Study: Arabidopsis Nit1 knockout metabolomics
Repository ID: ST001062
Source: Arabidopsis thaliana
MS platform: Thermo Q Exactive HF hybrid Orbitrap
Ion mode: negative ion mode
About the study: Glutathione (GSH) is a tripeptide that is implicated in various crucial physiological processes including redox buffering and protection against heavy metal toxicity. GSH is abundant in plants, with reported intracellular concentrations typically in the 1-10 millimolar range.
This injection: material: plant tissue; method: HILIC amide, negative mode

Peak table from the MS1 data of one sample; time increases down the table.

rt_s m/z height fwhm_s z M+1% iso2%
301 341.996 4.6e5 3 - - -
301 395.193 2.9e5 5 - - -
301 291.072 4.9e5 9 1 14 -
302 194.103 2.4e6 4 1 8 -
302 197.807 8.3e5 2 - - -
302 341.145 7.4e5 8 1 15 -
302 195.810 6.2e5 2 - - -
302 309.119 4.7e5 6 - - -
302 199.804 4.4e5 2 - - -
302 315.885 3.1e5 2 - - -
303 212.075 3.7e6 67 - - -
304 145.013 1.7e6 3 - - -
304 89.023 6.0e5 2 - - -
304 112.987 3.1e6 5 - - -
304 551.178 2.6e6 3 1 33 6
304 181.014 2.3e6 3 1 10 -
304 156.066 1.2e6 1 - - -
304 101.023 8.6e5 5 - - -
304 100.003 8.1e5 4 1 3 -
304 614.174 7.7e5 2 1 31 -
304 72.992 6.5e5 6 - - -
304 184.061 6.3e5 6 1 6 -
304 457.208 4.6e5 2 1 23 -
304 214.996 4.3e5 9 - - -
304 587.155 3.1e5 2 1 25 31
304 304.068 3.0e5 3 1 10 -
304 367.063 3.0e5 4 - - -
305 75.007 9.9e5 2 - - -
305 242.015 7.6e5 10 1 4 -
305 433.208 6.9e5 6 1 24 -
305 411.203 6.3e5 2 1 29 -
305 224.005 5.8e5 12 1 6 -
305 146.965 5.5e5 4 - - -
305 355.103 5.3e5 4 1 16 -
305 581.188 4.3e5 4 1 41 -
305 205.994 3.3e5 11 - - -
305 272.026 2.8e5 7 - - -
307 103.002 2.4e6 4 1 4 -
307 132.867 2.1e6 5 - - -
307 399.170 1.9e6 5 1 18 4
307 381.115 1.7e6 4 1 16 -
307 145.013 1.5e6 4 - - -
307 354.096 1.5e6 3 - - -
307 134.864 1.3e6 7 - - -
307 75.007 1.2e6 3 - - -
307 114.055 6.8e5 5 1 7 -
307 89.023 6.5e5 10 - - -
307 136.862 6.0e5 5 - - -
307 422.131 5.9e5 3 1 15 -
307 356.093 3.8e5 3 - - -
307 577.157 3.1e6 3 1 30 6
307 156.066 2.6e6 5 1 7 -
307 318.120 2.1e6 5 1 14 -
307 91.002 2.0e6 7 - - -
307 85.028 1.4e6 2 - - -
307 277.020 1.3e6 4 1 10 -
307 640.153 1.3e6 2 1 29 9
307 122.975 9.6e5 2 - - -
307 406.136 7.1e5 3 1 18 -
307 613.134 4.3e5 2 1 29 26
307 379.125 3.8e5 6 1 11 -
307 339.072 3.8e5 4 1 15 -
307 353.109 3.5e5 5 1 14 -
307 623.163 2.8e5 3 - - -
308 416.106 4.3e6 3 1 16 7
309 85.028 1.3e6 5 - - -
309 100.003 8.3e5 13 - - -
309 101.023 6.8e5 11 1 3 -
309 317.034 3.2e5 4 - - -
309 355.855 3.1e5 12 - - -
309 297.119 2.8e6 5 1 13 2
309 261.025 1.7e6 6 1 12 -
309 91.003 1.7e6 3 - - -
310 319.031 3.4e5 5 1 11 -
310 96.959 3.7e6 2 - - -
310 351.862 1.1e6 12 - - -
310 145.013 9.7e5 17 - - -
310 165.076 3.8e5 11 1 7 -
310 88.011 3.3e5 7 - - -
310 201.802 3.0e5 2 - - -
310 315.012 3.0e5 3 - - -
310 542.051 2.9e5 2 - - -
311 100.932 5.6e5 7 - - -
311 241.899 4.3e5 21 - - -
312 239.077 1.0e6 5 1 10 -
313 281.070 5.9e5 6 - - -
313 487.125 1.1e6 3 1 25 6
313 61.986 3.2e5 6 - - -
314 301.020 2.2e6 5 1 14 3
314 208.028 1.6e6 3 1 8 5
314 311.135 5.6e5 7 1 18 -
314 457.208 5.1e5 3 1 27 -
314 71.013 1.1e6 4 - - -
314 209.066 3.9e5 6 - - -
315 322.093 1.7e6 6 1 15 -
315 72.992 4.8e5 13 - - -
315 197.807 1.9e6 6 - - -
315 195.810 1.7e6 6 - - -
315 199.804 8.8e5 6 - - -
315 353.859 8.6e5 8 - - -
315 421.042 4.4e5 3 - - -
315 85.271 2.9e5 4 - - -
316 496.075 4.3e5 3 1 20 -
316 440.981 3.3e5 4 - - -
316 438.983 2.8e5 4 - - -
316 187.860 2.4e6 12 - - -
316 189.857 1.7e6 12 - - -
316 315.885 1.1e6 5 - - -
316 477.266 3.1e5 4 - - -
316 557.022 3.6e6 3 1 23 12
316 99.008 2.7e6 4 - - -
316 299.985 2.2e6 3 1 9 8
316 91.002 2.0e6 7 - - -
316 395.192 1.2e6 5 1 18 -
316 162.838 1.2e6 5 - - -
316 160.841 1.1e6 11 - - -
316 317.882 6.9e5 4 - - -
316 315.012 6.0e5 3 - - -
316 241.002 5.0e5 3 - - -
316 446.046 4.2e5 3 1 44 -
316 320.959 4.1e5 3 - - -
316 95.951 4.0e5 4 - - -
316 164.835 3.7e5 11 - - -
316 134.894 3.5e5 5 - - -
316 119.517 2.9e5 3 - - -
317 119.266 1.6e6 3 - - -
317 119.269 8.5e5 3 - - -
317 100.932 7.3e5 13 - - -
317 379.943 3.2e5 3 - - -
317 169.040 3.0e5 3 - - -
318 214.880 1.6e6 19 - - -
318 87.007 9.8e5 1 - - -
318 216.877 5.1e5 17 - - -
318 475.146 3.0e5 6 1 37 -
319 71.013 9.7e5 8 - - -
319 302.088 5.8e5 4 1 14 -
319 111.008 2.0e6 10 - - -
319 347.026 1.2e6 8 1 14 4
319 101.023 5.4e5 7 - - -
319 365.036 3.4e5 8 - - -
320 71.013 9.6e5 2 - - -
320 87.007 9.1e5 3 - - -
320 100.003 4.8e5 9 - - -
320 554.347 1.3e6 2 1 28 -
321 327.109 9.1e5 4 1 18 -
321 223.046 3.9e5 6 - - -
321 365.090 3.6e5 2 - - -
323 87.008 5.7e5 4 - - -
323 132.867 1.0e6 8 - - -
323 481.121 9.0e5 4 1 24 7
323 292.083 8.5e5 3 1 16 -
323 475.172 5.1e5 2 1 31 -
323 146.965 3.9e5 3 - - -
324 554.347 8.5e5 2 1 28 -
324 400.074 3.5e5 3 1 16 12
324 311.135 3.3e5 6 1 18 -
324 325.114 1.3e6 5 1 15 -
324 133.013 6.9e5 2 - - -
325 194.049 5.9e5 3 1 9 -
325 207.029 2.8e6 4 1 11 -
325 363.074 4.9e5 4 1 15 -
326 441.144 3.9e5 3 1 17 -
327 71.012 9.2e5 10 - - -
327 189.033 3.1e5 6 - - -
327 84.768 1.6e6 6 - - -
327 115.002 1.5e6 6 1 6 -
327 149.023 1.2e6 5 - - -
327 179.071 1.1e6 5 - - -
327 84.769 8.8e5 6 - - -
327 438.998 8.1e5 6 1 17 -
327 122.975 7.1e5 3 - - -
327 437.040 7.0e5 4 - - -
327 121.028 5.2e5 6 - - -
327 100.932 4.9e5 5 - - -
327 531.100 4.8e5 6 1 32 -
327 385.154 3.5e5 4 1 15 -
327 120.019 2.9e5 2 - - -
328 99.008 1.8e6 5 - - -
328 120.016 5.3e5 3 - - -
328 164.047 7.3e5 5 1 11 -
328 560.022 3.5e5 2 - - -
329 297.119 2.5e6 5 1 16 2
329 213.078 4.4e5 29 - - -
330 307.084 3.1e6 4 1 11 -
330 306.088 8.0e5 4 - - -
330 338.956 5.3e5 3 1 16 -
330 151.025 8.0e5 4 - - -
331 319.094 6.4e5 5 1 19 -
331 438.053 3.9e5 3 - - -
331 96.959 3.1e6 5 - - -
331 514.019 1.2e6 2 1 13 25
331 108.518 4.3e5 3 - - -
332 99.008 1.9e6 1 - - -
332 310.123 1.3e6 4 1 16 -
332 108.515 9.2e5 3 - - -
332 100.932 9.3e5 2 - - -
332 134.894 4.0e5 3 - - -
332 457.208 3.9e5 6 1 34 -
333 99.008 2.1e6 2 - - -
333 140.009 1.1e6 4 - - -
333 71.013 8.5e5 12 - - -
333 645.258 8.3e5 3 1 35 -
333 116.927 7.9e5 2 - - -
333 211.036 3.6e5 5 - - -
333 147.029 3.5e5 13 - - -
333 299.090 3.5e5 4 - - -
333 158.033 1.5e6 4 1 5 -
333 111.008 1.2e6 4 - - -
333 315.081 1.0e6 3 1 5 -
333 101.023 8.1e5 9 - - -
333 613.238 6.6e5 3 1 27 -
333 225.024 5.0e5 4 - - -
333 149.023 4.9e5 4 - - -
333 337.063 4.2e5 3 - - -
334 220.032 1.6e6 3 - - -
334 193.013 1.1e6 3 - - -
334 147.065 8.0e5 6 - - -
334 353.037 7.1e5 3 - - -
334 365.124 7.1e5 3 1 15 -
334 175.024 6.7e5 11 - - -
334 237.040 6.3e5 3 1 17 -
334 372.115 5.9e5 3 1 14 -
334 103.002 5.3e5 10 - - -
334 121.028 5.1e5 5 - - -
334 338.089 4.8e5 5 - - -
334 221.066 4.7e5 3 - - -
334 113.023 4.5e5 3 - - -
334 195.010 4.2e5 2 - - -
334 72.992 4.0e5 13 - - -
334 287.077 3.3e5 4 - - -
334 301.020 3.1e5 2 - - -
334 405.177 1.6e6 2 1 25 -
334 325.114 3.5e5 6 - - -
334 292.031 2.8e5 11 - - -
335 211.024 4.3e6 4 1 9 -
336 133.013 3.0e6 2 - - -
336 146.965 5.8e5 6 - - -
336 101.023 5.3e5 3 - - -
336 378.105 4.1e5 5 - - -
337 356.084 3.6e6 5 1 12 3
337 114.030 9.8e5 3 - - -
337 315.109 5.6e5 5 1 19 -
337 435.057 4.1e5 4 - - -
337 275.152 1.1e6 5 1 16 -
337 534.139 3.9e5 5 - - -
338 339.093 2.3e6 5 1 12 4
338 99.008 2.2e6 9 - - -
338 329.065 1.2e6 5 1 12 33
338 132.867 8.8e5 6 - - -
338 299.090 6.1e5 4 1 14 42
338 326.109 5.8e5 4 1 12 -
338 134.864 5.6e5 11 - - -
338 347.026 5.5e5 10 1 16 -
338 115.002 5.4e5 2 - - -
338 633.168 2.8e5 4 1 32 -
338 136.862 2.8e5 9 - - -
338 228.993 3.2e6 13 - - -
338 489.152 2.7e6 2 1 24 -
338 111.008 1.3e6 4 1 7 -
338 293.088 8.1e5 5 1 13 -
338 192.033 7.1e5 7 1 12 -
338 405.177 6.9e5 3 1 21 -
338 228.000 6.9e5 13 - - -
338 209.066 5.5e5 5 - - -
338 351.166 4.0e5 3 1 15 -
338 535.146 4.0e5 5 - - -
340 464.278 1.3e6 4 1 24 4
340 133.050 5.1e5 14 1 4 -
340 471.209 4.2e5 4 1 26 -
340 451.219 4.1e5 5 1 21 -
340 544.168 2.5e6 2 1 26 7
340 508.099 1.4e6 3 1 21 10
340 561.158 1.0e6 6 1 25 6
340 498.162 4.4e5 2 1 29 -
340 408.043 3.4e5 2 1 18 -
342 407.110 8.3e5 2 1 21 -
342 427.198 4.2e5 4 1 29 -
342 457.208 2.4e6 2 1 25 3
342 411.203 1.7e6 3 1 24 3
342 341.124 1.6e6 5 1 17 -
342 473.203 1.0e6 5 1 24 -
342 111.008 9.7e5 4 - - -
342 221.066 7.8e5 4 1 7 -
342 206.049 7.4e5 3 - - -
342 306.962 7.2e5 3 - - -
342 518.188 7.1e5 5 1 27 -
342 344.027 4.8e5 3 1 14 -
342 161.045 4.5e5 8 - - -
342 115.002 4.0e5 4 - - -
343 214.880 6.8e5 3 - - -
343 205.123 4.0e5 3 1 15 -
343 534.183 3.1e5 4 1 27 -
343 187.860 1.3e6 3 - - -
343 189.857 7.6e5 3 - - -
343 160.841 6.5e5 5 - - -
343 162.838 5.8e5 5 - - -
344 197.807 6.8e5 3 - - -
344 101.023 6.3e5 7 - - -
344 452.019 6.3e5 3 - - -
344 195.810 4.7e5 5 - - -
344 267.072 3.1e5 10 - - -
344 199.804 2.8e5 5 - - -
345 841.101 4.7e6 2 1 31 26
345 105.011 4.1e6 2 - - -
345 424.037 1.9e6 3 1 13 -
345 194.927 9.5e5 3 - - -
345 320.959 9.4e5 3 - - -
345 518.013 9.1e5 2 - - -
345 241.002 8.2e5 3 - - -
345 95.951 7.1e5 3 - - -
345 74.989 6.0e5 3 - - -
345 105.510 5.8e5 3 - - -
345 105.262 5.6e5 2 - - -
345 134.894 4.9e5 4 - - -
345 98.955 4.2e5 3 - - -
345 409.726 4.1e5 2 - - -
345 95.949 4.0e5 3 - - -
345 430.761 3.9e5 2 - - -
345 105.513 3.9e5 3 - - -
345 74.990 3.5e5 3 - - -
345 417.683 3.2e5 2 - - -
345 105.264 3.1e5 3 - - -
345 257.993 2.8e5 2 - - -
345 105.013 2.6e6 3 - - -
345 223.028 8.0e5 2 - - -
346 178.036 8.4e5 5 - - -
346 451.218 3.3e5 5 1 13 -
347 256.020 4.9e5 10 - - -
347 135.011 5.1e5 7 - - -
347 623.163 3.1e5 2 1 34 -
348 255.019 1.6e6 10 - - -
348 833.520 1.1e6 2 1 44 12
348 147.065 3.8e5 9 - - -
348 132.867 3.1e5 2 - - -
348 226.108 3.0e5 6 1 14 -
348 236.005 3.0e6 10 - - -
348 91.002 1.8e6 6 - - -
348 831.505 1.6e6 3 1 48 -
348 133.050 8.6e5 5 - - -
348 145.013 6.3e5 8 1 7 -
349 429.177 8.1e5 3 1 21 -
349 371.135 7.6e5 3 1 18 -
349 99.008 2.0e6 10 - - -
349 151.060 9.3e5 1 - - -
349 89.023 5.5e5 6 - - -
350 101.023 5.8e5 2 - - -
350 431.120 2.6e6 3 1 19 4
350 385.114 1.9e6 3 1 20 3
350 487.125 1.0e6 3 1 30 -
350 133.013 6.9e5 2 - - -
350 473.203 5.5e5 4 1 21 -
350 448.110 5.2e5 3 1 16 -
350 221.118 4.9e5 3 1 18 -
350 94.980 3.8e5 1 - - -
350 175.060 3.1e5 8 1 7 -
351 498.162 3.3e6 3 1 24 5
351 544.168 2.9e6 3 1 28 7
351 534.139 6.4e5 2 - - -
351 561.158 2.0e6 2 1 25 5
351 187.860 5.2e5 4 - - -
351 594.151 4.6e5 2 - - -
351 189.857 3.7e5 4 - - -
352 310.094 1.2e6 4 1 15 -
352 214.880 9.5e5 4 - - -
352 133.050 6.6e5 3 - - -
352 241.899 2.6e6 2 - - -
352 129.018 2.1e6 12 - - -
352 94.980 1.5e6 2 - - -
352 185.031 1.3e6 9 1 7 -
352 287.008 8.6e5 3 1 10 3
352 132.867 7.5e5 10 - - -
352 85.028 4.7e5 9 - - -
352 146.965 3.6e5 3 - - -
352 242.015 3.3e5 23 - - -
352 243.899 3.0e5 3 - - -
352 195.905 3.0e5 2 - - -
352 197.807 2.8e5 4 - - -
353 223.025 3.0e6 8 1 12 -
353 142.998 2.2e6 11 1 7 -
353 191.019 1.8e6 13 - - -
353 175.024 1.6e6 3 1 5 -
353 228.037 1.1e6 9 1 7 -
353 111.008 1.0e6 10 - - -
353 133.013 6.7e5 3 - - -
353 89.023 6.6e5 21 - - -
353 101.023 5.9e5 4 - - -
353 134.864 5.1e5 10 - - -
353 535.146 4.8e5 4 1 26 -
353 460.132 4.4e5 5 1 19 -
353 112.984 3.6e5 13 - - -
353 214.056 3.4e5 5 - - -
353 72.992 3.0e5 9 - - -
353 113.023 2.9e5 12 - - -
353 197.066 3.2e6 5 1 7 -
353 365.124 2.2e6 6 1 21 3
353 179.055 8.4e5 13 1 8 -
353 187.037 5.2e5 4 1 10 36
353 242.052 4.8e5 7 - - -
353 181.017 4.6e5 11 - - -
353 215.032 4.0e5 5 - - -
